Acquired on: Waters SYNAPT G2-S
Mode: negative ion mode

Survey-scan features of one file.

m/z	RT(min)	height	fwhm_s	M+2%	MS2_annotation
308.114	2.67	2.8e3	25	-
130.087	2.67	2.4e3	29	-
153.092	2.67	2.3e3	17	-
203.001	2.75	1.5e6	17	-	C7H7O5S-
123.045	2.75	1.5e5	17	-
373.109	2.75	1.2e4	17	-
427.117	2.75	1.1e4	17	-
122.037	2.75	4.1e3	32	-
341.119	2.75	4.0e3	33	-
465.190	2.75	2.6e3	29	-
187.096	2.81	1.3e5	12	-
187.007	2.88	6.8e6	15	-	C7H7O4S-
107.050	2.88	6.7e5	15	-	C7H7O-
350.082	2.94	8.1e4	17	-
113.024	2.94	3.2e4	12	-
345.150	2.94	2.7e4	17	-
173.081	2.94	1.4e4	28	-
111.081	2.94	3.8e3	28	-
150.056	3.00	3.3e6	12	-	C8H8NO2-
217.016	3.00	4.4e4	12	-
245.046	3.00	1.6e4	15	-
557.249	3.00	7.3e3	24	-
342.096	3.08	1.3e5	13	-
373.108	3.08	4.5e4	17	-
363.160	3.08	3.8e4	20	-
359.129	3.08	1.4e4	17	-
195.063	3.08	2.6e3	20	-
233.010	3.08	2.5e3	13	-
227.127	3.08	2.0e3	42	-
393.168	3.08	2.0e3	17	-
255.132	3.14	2.6e5	17	-
145.061	3.14	6.5e4	13	-
375.123	3.14	2.6e4	25	-
165.054	3.14	1.0e4	12	-
287.146	3.14	7.6e3	24	-
383.126	3.14	7.3e3	17	-
397.105	3.14	7.1e3	28	-
215.090	3.14	5.4e3	25	-
263.100	3.14	3.0e3	37	-
221.078	3.14	2.8e3	12	-
164.070	3.14	2.8e3	17	-
237.072	3.14	2.4e3	12	-
309.129	3.14	2.3e3	33	-
203.070	3.14	2.1e3	21	-
372.106	3.22	3.2e4	17	-
212.000	3.22	2.0e4	17	-
439.153	3.22	1.7e4	17	-
403.154	3.22	7.9e3	32	-
343.134	3.22	5.2e3	21	-
171.102	3.22	4.2e3	32	-
241.105	3.22	3.4e3	17	-
459.141	3.22	3.4e3	21	-
401.174	3.22	3.3e3	20	-
147.045	3.22	2.8e3	24	-
141.092	3.22	2.2e3	13	-
443.146	3.22	2.0e3	17	-
217.106	3.28	6.2e4	17	-
243.121	3.28	3.2e4	17	-
305.096	3.28	8.7e3	17	-
219.121	3.28	8.6e3	17	-
199.096	3.28	8.1e3	20	-
349.144	3.28	4.2e3	20	-
399.141	3.28	3.8e3	28	-
445.163	3.28	3.2e3	17	-
155.107	3.28	2.3e3	13	-
178.050	3.28	2.2e3	48	-
289.162	3.28	2.1e3	37	-
421.164	3.28	2.0e3	13	-
347.166	3.36	1.7e4	15	-
233.041	3.36	8.8e3	20	-
201.111	3.36	5.8e3	15	-
162.022	3.36	3.9e3	12	-
183.101	3.36	3.6e3	20	-
415.151	3.36	2.0e3	15	-
267.132	3.42	2.0e4	12	5
555.233	3.42	7.8e3	24	-
523.193	3.42	7.2e3	12	-
341.120	3.42	5.4e3	12	-
285.131	3.42	4.1e3	17	-
229.106	3.42	3.2e3	28	-
445.180	3.42	2.0e3	37	-
245.047	3.48	5.7e5	20	-	C10H13O5S-
363.161	3.48	7.1e4	15	3
431.146	3.48	3.8e3	28	-
193.049	3.48	2.2e3	20	-
453.168	3.56	5.6e4	17	-
255.132	3.56	1.0e4	20	-
449.195	3.56	5.6e3	28	-
399.159	3.56	4.7e3	17	-
481.124	3.56	4.5e3	28	-
185.117	3.56	4.4e3	25	-
276.088	3.56	3.4e3	12	-
429.130	3.56	3.3e3	37	-
371.091	3.56	3.2e3	28	-
135.045	3.56	2.9e3	24	-
197.080	3.61	9.7e4	12	-	C10H13O4-
361.145	3.61	4.3e4	17	-
383.127	3.61	1.5e4	17	-
141.091	3.61	8.0e3	17	-
185.081	3.61	4.8e3	17	-
179.070	3.61	2.4e3	28	-
443.146	3.61	2.3e3	25	-
201.112	3.69	4.4e3	17	-
669.244	3.69	3.1e3	17	-
245.137	3.69	2.3e3	17	-
347.166	3.75	5.7e4	16	3
243.121	3.75	1.4e4	16	-
207.062	3.75	9.2e3	21	-
265.103	3.75	5.0e3	16	-
415.152	3.75	4.6e3	16	-
222.972	3.83	3.5e3	12	-
271.152	3.83	2.9e3	23	-
253.104	3.83	2.7e3	32	-
385.163	3.89	6.5e4	25	8
409.108	3.89	6.8e3	17	-
523.193	3.89	6.0e3	17	-
431.089	3.89	4.0e3	28	-
447.215	3.89	3.2e3	28	-
397.144	3.95	4.4e5	15	3
345.151	3.95	1.2e5	20	-
459.143	3.95	6.8e4	15	5
175.024	3.95	4.3e4	15	-
465.130	3.95	3.4e4	15	-
113.024	3.95	2.1e4	15	-
481.124	3.95	1.6e4	20	-
283.115	3.95	1.2e4	23	-
239.127	3.95	5.8e3	15	-
335.130	3.95	4.4e3	23	-
533.115	3.95	3.6e3	12	-
833.253	3.95	3.4e3	12	-
305.097	3.95	2.6e3	20	-
289.163	3.95	2.3e3	15	-
517.091	3.95	2.1e3	32	-
377.140	3.95	2.1e3	28	-
495.104	3.95	1.9e3	17	-
217.016	4.03	2.8e4	13	-	C8H9O5S-
457.127	4.03	1.7e4	13	-
201.112	4.03	1.4e4	17	-
449.195	4.03	7.2e3	17	-
479.108	4.03	6.4e3	20	-
273.072	4.03	4.9e3	15	-
137.060	4.03	3.2e3	33	-
425.138	4.08	7.5e4	12	-
413.136	4.08	1.2e4	28	9
363.161	4.08	1.0e4	17	-
245.137	4.08	2.2e3	20	-
227.127	4.08	2.2e3	17	-
287.146	4.16	3.4e3	17	-
174.955	4.16	3.4e3	48	-
241.106	4.22	1.1e4	17	-
533.114	4.22	5.8e3	15	-
263.087	4.22	3.8e3	17	-
481.102	4.22	2.4e3	20	-
601.100	4.22	2.1e3	25	-
397.144	4.30	2.4e5	15	-
193.034	4.30	4.6e4	12	-
465.129	4.30	3.7e4	15	-
795.289	4.30	2.9e4	17	-
817.270	4.30	2.4e4	17	14
359.129	4.30	1.1e4	20	-
125.097	4.30	1.0e4	12	-
221.116	4.30	9.1e3	15	-
447.178	4.30	6.9e3	15	-
409.107	4.30	5.1e3	20	-
831.249	4.30	5.1e3	20	-
383.146	4.30	4.5e3	12	-
809.265	4.30	4.2e3	12	-
177.127	4.30	3.2e3	24	-
833.248	4.30	3.1e3	20	-
779.256	4.30	2.9e3	25	-
757.273	4.30	2.7e3	20	-
183.101	4.30	2.4e3	24	-
608.226	4.30	2.0e3	20	-
197.117	4.30	2.0e3	20	-
485.157	4.36	7.0e4	12	-
187.096	4.36	5.3e4	12	3
259.025	4.36	3.0e4	12	-	C10H11O6S-
396.105	4.36	2.4e4	17	-
209.078	4.36	2.1e4	12	-
507.138	4.36	1.3e4	20	-
370.127	4.36	7.3e3	25	-
445.182	4.36	2.5e3	17	-
411.122	4.42	5.6e5	15	5
433.104	4.42	8.6e4	15	5
329.102	4.42	7.9e4	12	-
257.077	4.42	1.1e4	24	-
846.231	4.42	1.0e4	20	-
501.089	4.42	4.9e3	15	-
449.077	4.42	4.3e3	15	-
471.177	4.42	3.5e3	15	-
387.178	4.42	2.6e3	17	-
464.032	4.42	2.5e3	24	-
271.092	4.42	2.2e3	20	-
361.145	4.50	5.3e4	17	-
411.195	4.50	1.2e4	28	-
153.092	4.50	1.1e4	20	-
219.062	4.50	7.1e3	20	-
185.117	4.50	3.9e3	17	-
427.189	4.50	2.7e3	20	-
243.121	4.56	1.1e4	17	-
373.144	4.56	9.1e3	20	-
441.130	4.56	2.1e3	25	-
269.148	4.64	7.4e5	17	1	C13H21N2O4-
690.301	4.64	3.7e4	12	-
145.061	4.64	1.5e4	20	-
385.163	4.64	6.2e3	13	-
713.285	4.64	3.5e3	12	-
389.138	4.64	3.3e3	17	-
399.101	4.64	3.0e3	12	-
405.119	4.64	2.8e3	17	-
334.129	4.64	2.6e3	17	-
443.168	4.64	2.4e3	13	-
345.151	4.69	9.7e4	17	-
405.169	4.69	7.7e4	15	-
485.157	4.69	3.6e4	20	-
383.147	4.69	1.6e4	20	24
201.021	4.69	1.6e4	21	-
267.119	4.69	1.1e4	17	-
227.127	4.69	6.1e3	17	-
375.161	4.69	5.5e3	17	-
199.096	4.69	4.6e3	17	-
249.110	4.69	3.2e3	20	-
361.180	4.69	2.4e3	33	-
411.122	4.77	3.8e5	15	-
347.165	4.77	1.3e5	15	-
175.023	4.77	1.0e5	15	-
433.103	4.77	7.7e4	15	3
397.143	4.77	4.1e4	15	-
845.227	4.77	3.7e4	23	-
113.024	4.77	2.5e4	15	-
257.076	4.77	2.3e4	15	-
193.034	4.77	1.2e4	15	-
235.095	4.77	7.2e3	15	-
191.106	4.77	5.3e3	36	-
449.077	4.77	4.6e3	15	-
213.088	4.77	3.9e3	23	-
189.090	4.77	3.4e3	15	-
221.116	4.77	2.2e3	28	-
137.024	4.83	3.1e5	12	-	C7H5O3-
297.034	4.83	1.3e5	17	-
279.131	4.83	7.6e3	20	-
425.137	4.83	7.6e3	28	-
269.136	4.83	4.5e3	12	-
273.167	4.83	3.2e3	17	-
389.084	4.89	1.3e5	12	-
429.187	4.89	1.3e4	12	-
345.150	4.97	3.2e4	16	-
329.065	4.97	1.1e4	16	-
381.132	5.03	1.1e4	13	-
393.232	5.03	7.2e3	13	-
338.065	5.03	6.6e3	16	-
399.124	5.03	5.0e3	12	-
347.166	5.11	1.6e4	16	-
383.164	5.11	3.8e3	28	-
343.081	5.16	6.5e4	13	-
387.160	5.16	2.5e4	12	-
513.224	5.16	2.5e4	16	5
365.062	5.16	1.6e4	13	-
425.174	5.16	1.3e4	16	-
229.016	5.16	7.3e3	16	-
535.205	5.16	7.0e3	16	-
455.146	5.16	5.8e3	12	-
211.132	5.16	2.5e3	12	-
427.190	5.16	2.0e3	16	-
243.122	5.24	1.2e5	15	-
265.104	5.24	4.9e4	15	-	C12H18NaO5-
199.133	5.24	4.4e4	20	-
333.090	5.24	4.6e3	20	-
281.078	5.24	3.2e3	15	-
273.169	5.30	2.0e4	16	-
360.235	5.30	7.1e3	12	-
396.107	5.30	4.7e3	20	-
669.248	5.30	3.7e3	36	-
341.154	5.30	3.6e3	23	-
431.186	5.30	3.5e3	16	-
433.202	5.30	2.6e3	20	-
347.167	5.36	2.6e4	12	-
155.108	5.36	7.4e3	15	-
479.222	5.36	4.5e3	20	-
415.153	5.36	2.7e3	25	-
397.145	5.44	9.8e3	16	-
174.955	5.49	3.7e3	65	-
409.142	5.49	3.5e3	28	-
385.181	5.49	2.7e3	21	-
400.138	5.57	2.1e4	16	-
405.171	5.57	7.5e3	21	-
481.235	5.57	3.7e3	25	-
469.164	5.57	3.5e3	16	-
181.086	5.57	2.8e3	16	-
385.165	5.57	2.6e3	25	-
199.097	5.63	3.5e4	16	-
221.078	5.63	1.7e4	20	-
203.128	5.63	4.4e3	15	-
383.166	5.63	3.7e3	21	-
445.184	5.63	3.5e3	21	-
289.064	5.63	2.1e3	20	-
439.153	5.71	3.0e5	15	-
543.270	5.71	3.0e4	15	-
377.176	5.71	2.2e4	12	-
441.159	5.71	1.1e4	20	-
385.144	5.71	6.5e3	24	-
475.210	5.71	3.0e3	20	-
449.194	5.77	1.2e4	17	-
155.107	5.77	9.0e3	25	-
399.155	5.77	6.4e3	17	-
185.117	5.77	6.0e3	32	-
401.139	5.77	5.9e3	45	-
471.176	5.77	3.7e3	12	-
407.186	5.77	2.5e3	20	-
383.129	5.77	2.1e3	25	-
429.168	5.83	7.3e3	15	-
545.249	5.83	4.3e3	15	-
347.166	5.91	4.8e5	12	-
415.151	5.91	2.9e4	17	-
387.159	5.91	1.7e4	20	-
183.101	5.91	3.0e3	17	-
343.080	5.97	4.2e4	24	-
435.215	5.97	3.3e4	12	-
243.121	5.97	2.6e4	20	-
239.126	5.97	2.4e4	17	-
443.166	5.97	2.2e4	20	-
433.200	5.97	1.8e4	17	-
265.103	5.97	7.3e3	17	-
457.197	5.97	7.0e3	17	-
199.132	5.97	6.7e3	40	-
287.146	5.97	3.7e3	22	-
409.141	5.97	3.4e3	17	-
445.163	5.97	2.1e3	17	-
397.144	6.05	3.0e5	17	-
541.253	6.05	2.1e5	32	6
531.270	6.05	5.4e4	17	6
199.096	6.05	4.7e4	20	-
193.034	6.05	4.3e4	17	-
175.024	6.05	3.9e4	17	-
245.137	6.05	2.4e4	17	-
221.116	6.05	1.7e4	20	-
177.127	6.05	9.2e3	32	-
527.274	6.05	9.0e3	17	-
466.132	6.05	7.3e3	20	-
609.239	6.05	6.6e3	24	-
381.132	6.05	3.7e3	17	-
533.114	6.05	3.4e3	20	-
445.200	6.10	5.5e4	17	-
426.188	6.10	2.2e4	12	-
213.021	6.10	1.5e4	22	-
453.168	6.10	1.4e4	12	-
429.187	6.10	1.1e4	20	-
271.152	6.10	8.3e3	17	-
672.290	6.10	6.2e3	20	-
317.120	6.10	6.2e3	20	-
269.173	6.10	4.7e3	24	-
336.144	6.10	4.0e3	20	-
425.137	6.10	3.7e3	17	-
385.105	6.10	2.4e3	25	-
383.147	6.19	1.0e5	12	-
411.196	6.19	6.9e4	16	-
464.293	6.19	3.4e4	20	-
477.225	6.19	2.1e4	16	39
431.221	6.19	1.5e4	16	-
439.153	6.19	1.5e4	20	-
411.159	6.19	1.1e4	20	-
377.176	6.19	1.1e4	16	-
545.249	6.19	7.2e3	12	-
403.154	6.19	7.0e3	16	-
479.182	6.19	6.0e3	20	-
547.265	6.19	5.7e3	16	-
223.094	6.19	5.0e3	20	-
345.150	6.19	4.8e3	37	-
499.206	6.19	4.5e3	16	-
348.144	6.19	2.2e3	29	-
539.239	6.24	1.6e6	12	-
507.199	6.24	2.6e5	12	4
201.112	6.24	3.7e4	16	-
431.185	6.24	3.0e4	17	-
289.102	6.24	2.1e4	24	-
607.225	6.24	2.0e4	24	-
351.051	6.24	2.0e4	29	-
385.163	6.24	1.9e4	34	-
509.229	6.24	1.9e4	17	-
179.107	6.24	1.2e4	20	-
521.230	6.24	6.1e3	20	-
385.181	6.24	5.2e3	32	-
387.196	6.24	4.2e3	17	-
427.153	6.24	2.9e3	29	-
357.096	6.30	6.9e4	17	-
425.175	6.30	5.5e4	16	-
267.121	6.30	4.0e4	16	-
389.176	6.30	2.7e4	16	-
259.025	6.30	1.8e4	12	-
548.297	6.30	1.8e4	16	-
246.072	6.30	1.3e4	24	-
514.274	6.30	1.2e4	12	-
503.240	6.30	8.0e3	20	-
395.128	6.30	7.6e3	12	-
527.276	6.30	6.0e3	16	-
179.070	6.30	5.7e3	17	-
213.148	6.30	5.4e3	16	-
537.223	6.30	3.4e3	37	-
253.142	6.30	3.2e3	41	-
447.215	6.30	2.2e3	42	-
